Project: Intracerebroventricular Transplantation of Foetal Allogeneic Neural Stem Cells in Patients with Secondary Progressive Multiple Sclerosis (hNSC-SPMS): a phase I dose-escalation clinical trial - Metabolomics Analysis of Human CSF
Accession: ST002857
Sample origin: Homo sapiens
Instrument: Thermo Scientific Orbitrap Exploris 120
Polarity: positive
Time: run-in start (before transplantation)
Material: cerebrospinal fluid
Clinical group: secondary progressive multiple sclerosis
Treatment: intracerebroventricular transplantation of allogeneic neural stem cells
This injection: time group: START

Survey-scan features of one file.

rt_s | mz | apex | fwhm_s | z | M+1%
54 | 393.9828 | 2.6e5 | 1 | - | -
54 | 204.0190 | 2.3e5 | 1 | - | -
54 | 442.9762 | 2.3e5 | 1 | - | -
54 | 152.0473 | 2.2e5 | 7 | - | -
54 | 290.9784 | 2.2e5 | 1 | - | -
54 | 139.0026 | 2.0e5 | 1 | - | -
54 | 407.0308 | 1.9e5 | 1 | - | -
54 | 291.9761 | 1.9e5 | 2 | - | -
54 | 145.5128 | 1.9e5 | 2 | - | -
54 | 229.1547 | 1.8e5 | 1 | - | -
54 | 183.0740 | 1.8e5 | 1 | - | -
54 | 291.9876 | 1.8e5 | 1 | - | -
54 | 205.0287 | 1.6e5 | 2 | - | -
54 | 161.0921 | 1.5e5 | 1 | - | -
54 | 224.0632 | 1.3e5 | 67 | - | -
54 | 307.0241 | 1.3e5 | 2 | - | -
54 | 275.0086 | 1.2e5 | 2 | - | -
54 | 251.9927 | 1.1e5 | 2 | - | -
54 | 328.9834 | 1.1e5 | 1 | - | -
54 | 154.5181 | 1.1e5 | 2 | - | -
54 | 125.0711 | 1.0e5 | 1 | - | -
54 | 415.9648 | 1.0e5 | 1 | - | -
54 | 333.9822 | 9.6e4 | 1 | - | -
54 | 261.0092 | 9.5e4 | 1 | - | -
54 | 157.0208 | 9.5e4 | 1 | - | -
54 | 291.0822 | 9.0e4 | 1 | - | -
54 | 256.0301 | 9.0e4 | 1 | - | -
54 | 137.5241 | 8.7e4 | 1 | - | -
54 | 224.1281 | 8.7e4 | 7 | - | -
54 | 459.9547 | 8.1e4 | 1 | - | -
54 | 338.9857 | 8.0e4 | 1 | - | -
54 | 262.9978 | 6.7e4 | 1 | - | -
54 | 423.0084 | 6.6e4 | 1 | - | -
54 | 123.0554 | 6.3e4 | 4 | - | -
54 | 107.0399 | 6.1e4 | 2 | - | -
54 | 495.9316 | 6.0e4 | 1 | - | -
54 | 476.3217 | 5.9e4 | 3 | - | -
54 | 202.0292 | 5.2e4 | 2 | - | -
55 | 313.2738 | 7.4e5 | 66 | - | -
55 | 236.9982 | 5.5e5 | 2 | - | -
55 | 119.0857 | 4.6e5 | 60 | - | -
55 | 74.0600 | 4.6e5 | 2 | - | -
55 | 359.3157 | 2.9e5 | 63 | 1 | 28
55 | 113.0347 | 2.8e5 | 1 | - | -
55 | 343.2115 | 2.8e5 | 68 | - | -
55 | 219.9664 | 2.2e5 | 2 | - | -
55 | 129.0523 | 1.9e5 | 1 | - | -
55 | 241.1546 | 1.8e5 | 1 | - | -
55 | 245.0768 | 1.6e5 | 1 | - | -
55 | 148.0968 | 1.5e5 | 1 | - | -
55 | 201.9557 | 1.3e5 | 2 | - | -
55 | 275.1238 | 1.1e5 | 1 | - | -
55 | 90.0551 | 1.1e5 | 3 | - | -
55 | 126.0551 | 9.9e4 | 67 | - | -
55 | 115.0391 | 9.8e4 | 59 | - | -
55 | 133.0496 | 9.1e4 | 11 | - | -
55 | 303.2530 | 8.4e4 | 59 | - | -
55 | 240.9872 | 8.3e4 | 2 | - | -
55 | 99.0443 | 8.1e4 | 56 | - | -
55 | 205.9872 | 7.4e4 | 2 | - | -
55 | 291.9512 | 6.8e4 | 2 | - | -
55 | 174.0341 | 6.6e4 | 3 | - | -
55 | 281.9224 | 6.5e4 | 2 | - | -
55 | 261.1445 | 6.4e4 | 1 | - | -
55 | 237.2213 | 6.4e4 | 65 | - | -
55 | 334.9656 | 5.9e4 | 2 | - | -
55 | 272.0077 | 5.8e4 | 1 | - | -
55 | 88.0232 | 5.4e4 | 13 | - | -
55 | 76.0393 | 5.1e4 | 8 | - | -
55 | 202.9875 | 4.9e4 | 4 | - | -
55 | 145.0496 | 8.7e5 | 67 | - | -
55 | 74.0964 | 7.2e5 | 52 | - | -
55 | 250.0380 | 5.2e5 | 2 | 1 | 9
55 | 261.0581 | 4.6e5 | 4 | - | -
55 | 121.0649 | 3.6e5 | 59 | - | -
55 | 268.1041 | 2.7e5 | 1 | - | -
55 | 136.0758 | 2.3e5 | 1 | - | -
55 | 116.0708 | 1.3e5 | 5 | - | -
55 | 147.0441 | 1.2e5 | 1 | - | -
55 | 123.0442 | 9.0e4 | 2 | - | -
55 | 83.0856 | 5.2e4 | 6 | - | -
55 | 162.0761 | 1.5e5 | 2 | - | -
55 | 184.0580 | 1.4e5 | 1 | - | -
55 | 171.1128 | 1.3e5 | 2 | - | -
55 | 355.0699 | 1.2e5 | 67 | - | -
55 | 353.2663 | 9.7e4 | 16 | 1 | 24
55 | 299.0618 | 9.3e4 | 57 | - | -
55 | 86.0601 | 6.9e4 | 6 | - | -
56 | 114.0551 | 1.3e5 | 5 | - | -
56 | 154.0475 | 1.3e5 | 2 | - | -
56 | 221.0454 | 1.0e5 | 2 | - | -
56 | 140.0685 | 6.5e4 | 4 | - | -
56 | 199.0635 | 9.0e4 | 4 | - | -
56 | 205.0641 | 3.2e5 | 2 | - | -
56 | 261.1308 | 5.8e4 | 16 | - | -
56 | 448.2907 | 1.3e5 | 11 | - | -
56 | 229.0319 | 1.2e5 | 5 | - | -
56 | 87.0442 | 6.2e4 | 46 | - | -
56 | 71.0290 | 5.4e4 | 10 | - | -
56 | 191.0549 | 4.9e4 | 5 | - | -
